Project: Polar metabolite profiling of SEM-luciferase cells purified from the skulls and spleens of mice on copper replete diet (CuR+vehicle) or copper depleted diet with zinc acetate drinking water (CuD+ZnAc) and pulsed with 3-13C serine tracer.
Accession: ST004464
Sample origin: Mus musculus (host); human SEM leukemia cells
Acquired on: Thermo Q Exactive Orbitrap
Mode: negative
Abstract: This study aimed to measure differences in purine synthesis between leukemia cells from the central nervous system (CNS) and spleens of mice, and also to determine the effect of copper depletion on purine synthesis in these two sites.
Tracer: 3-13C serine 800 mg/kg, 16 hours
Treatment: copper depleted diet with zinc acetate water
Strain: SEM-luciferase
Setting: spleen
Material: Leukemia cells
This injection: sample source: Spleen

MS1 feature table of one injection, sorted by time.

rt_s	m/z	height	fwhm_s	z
3	98.949	4.7e5	12	-
7	135.946	3.3e6	5	-
17	125.900	3.5e5	25	-
20	232.925	1.3e5	8	-
32	162.068	9.1e4	12	-
32	108.021	6.8e4	7	-
34	125.900	2.9e5	9	-
34	155.000	8.6e4	22	-
39	334.898	2.3e5	94	-
41	325.169	8.6e4	6	-
48	133.052	1.2e5	7	-
48	456.836	7.6e4	47	-
50	125.900	3.0e5	27	-
50	155.000	9.2e4	50	-
50	200.943	6.6e4	40	-
51	116.935	1.6e5	93	-
52	243.125	6.8e4	36	-
54	154.948	3.0e5	15	-
54	107.037	1.8e5	6	-
56	194.941	1.6e5	25	-
56	266.152	8.2e4	51	-
57	228.013	9.6e4	25	-
58	311.188	7.1e4	19	-
58	141.093	6.8e4	42	-
59	173.958	7.9e4	28	-
59	145.053	7.2e4	11	-
60	237.933	8.2e4	69	-
60	270.208	6.5e4	67	-
61	239.130	7.2e4	16	-
63	260.881	7.0e4	63	-
65	114.937	2.7e5	9	-
66	203.987	1.2e5	84	-
67	255.125	6.4e4	43	-
68	298.248	7.4e4	46	-
70	286.920	1.2e5	83	-
70	255.088	8.4e4	8	-
72	148.052	2.7e5	6	-
72	232.925	2.6e5	13	-
72	94.030	6.8e4	55	-
72	243.063	6.3e4	14	-
73	107.037	4.6e5	6	-
73	121.052	2.6e5	5	-
73	159.067	1.5e5	27	-
73	122.036	1.3e5	12	-
73	103.004	7.7e4	18	-
73	210.079	7.5e4	19	-
73	201.150	6.7e4	6	-
73	203.094	6.7e4	11	-
74	155.001	7.1e4	22	-
74	143.036	6.2e4	39	-
75	114.937	3.2e5	9	-
75	200.943	7.3e4	8	-
75	180.031	6.7e4	23	-
77	269.959	8.8e4	61	-
77	113.061	7.3e4	47	-
77	121.000	7.3e4	81	-
77	223.135	6.3e4	67	-
79	125.900	3.2e5	19	-
80	166.958	4.4e5	90	-
80	114.936	3.3e5	6	-
80	144.976	2.6e5	92	-
80	341.208	1.8e5	58	-
80	366.988	1.3e5	81	-
80	124.002	1.2e5	88	-
80	168.009	1.0e5	59	-
80	295.229	7.3e4	70	-
80	327.219	6.7e4	13	-
80	133.066	6.7e4	46	-
80	96.989	6.3e4	83	-
81	244.907	3.5e5	93	-
81	197.083	7.0e4	32	-
81	208.016	6.5e4	42	-
81	292.193	6.3e4	12	-
82	140.979	3.7e5	97	-
82	184.969	3.0e5	95	-
82	365.996	2.0e5	89	-
82	183.000	9.8e4	49	-
82	163.113	6.9e4	40	-
82	225.150	6.7e4	18	-
82	348.997	6.2e4	14	-
84	123.020	7.0e4	6	-
85	182.932	1.9e5	90	-
85	167.018	1.8e5	58	-
85	226.109	7.4e4	26	-
85	124.041	7.4e4	22	-
85	135.057	7.2e4	12	-
85	325.202	6.9e4	60	-
86	100.986	2.4e6	138	-
86	204.914	5.6e5	100	-
86	187.956	7.1e4	61	-
86	72.009	6.5e4	7	-
86	263.130	6.3e4	14	-
87	122.968	1.2e6	95	-
87	171.961	1.8e5	57	-
87	206.951	1.5e5	76	-
87	277.926	9.1e4	47	-
87	72.970	6.6e4	81	-
88	220.888	1.0e5	56	-
88	423.184	7.5e4	54	-
88	353.327	7.5e4	71	-
88	200.130	6.5e4	34	-
88	166.051	6.2e4	22	-
89	138.942	2.9e5	142	-
89	351.013	2.6e5	90	-
89	294.905	2.3e5	93	-
89	178.935	2.1e5	83	-
89	220.937	8.9e4	53	-
89	108.046	8.2e4	19	-
91	106.041	3.3e6	5	-
91	162.961	1.3e6	92	-
91	228.933	7.8e5	95	-
91	132.057	6.8e5	5	-
91	120.057	3.8e5	6	-
91	163.063	3.7e5	5	-
91	145.052	3.2e5	8	-
91	121.052	2.8e5	11	-
91	134.036	2.8e5	19	-
91	171.067	2.5e5	62	-
91	157.052	2.5e5	7	-
91	130.042	2.5e5	8	-
91	175.063	2.3e5	5	-
91	105.046	2.3e5	14	-
91	122.036	2.1e5	12	-
91	118.041	2.1e5	8	-
91	110.036	2.1e5	13	-
91	150.068	1.9e5	5	-
91	123.057	1.9e5	40	-
91	121.041	1.6e5	9	-
91	187.062	1.6e5	67	-
91	82.041	1.6e5	13	-
91	92.026	1.5e5	7	-
91	186.079	1.5e5	12	-
91	107.025	1.5e5	8	-
91	187.135	1.4e5	32	-
91	177.079	1.4e5	18	-
91	182.989	1.4e5	40	-
91	416.844	1.3e5	90	-
91	189.078	1.3e5	29	-
91	97.041	1.2e5	16	-
91	241.145	1.2e5	56	-
91	147.068	1.2e5	18	-
91	138.068	1.1e5	28	-
91	144.057	1.1e5	26	-
91	409.168	1.1e5	57	-
91	198.079	1.0e5	19	-
91	216.090	1.0e5	8	-
91	119.025	9.9e4	27	-
91	146.073	8.8e4	8	-
91	134.073	8.0e4	12	-
91	214.073	7.7e4	11	-
91	239.130	7.4e4	26	-
91	144.031	6.6e4	9	-
91	206.047	6.6e4	36	-
91	217.109	6.5e4	59	-
91	850.614	6.5e4	20	-
92	255.125	8.1e4	21	-
93	188.940	6.0e5	92	-
93	94.984	1.2e5	20	-
94	160.950	1.5e5	80	-
94	287.224	6.6e4	44	-
94	169.124	6.4e4	51	-
95	232.925	2.6e5	6	-
96	135.971	3.0e5	65	-
96	128.011	8.6e4	48	-
98	295.886	1.9e5	13	-
98	226.997	1.8e5	8	-
99	770.512	2.1e5	8	-
99	199.135	1.2e5	75	-
100	834.535	2.4e6	14	1
100	907.538	4.8e5	18	-
100	797.540	4.3e5	9	1
100	352.324	2.8e5	88	-
100	283.192	2.5e5	50	-
100	795.524	2.3e5	7	-
100	405.265	2.2e5	5	-
100	867.523	2.2e5	5	-
100	809.521	2.1e5	9	-
100	745.508	2.1e5	7	-
100	856.518	1.6e5	7	-
100	295.138	1.4e5	51	-
101	788.552	3.4e6	22	1
101	747.523	1.9e6	15	1
101	473.284	1.0e6	33	-
101	760.520	5.2e5	14	-
101	859.540	5.2e5	14	1
101	534.304	4.6e5	7	-
101	393.771	4.4e5	24	-
101	832.518	3.8e5	14	-
101	98.398	3.7e5	21	-
101	416.763	3.0e5	6	-
101	784.519	2.7e5	17	-
101	350.308	2.0e5	65	-
101	143.072	1.9e5	64	-
101	461.251	1.9e5	8	-
102	786.536	3.2e6	21	1
102	861.557	1.8e6	20	1
102	484.307	1.2e6	10	1
102	857.526	9.4e5	15	1
102	773.541	8.8e5	13	1
102	838.567	8.6e5	17	1
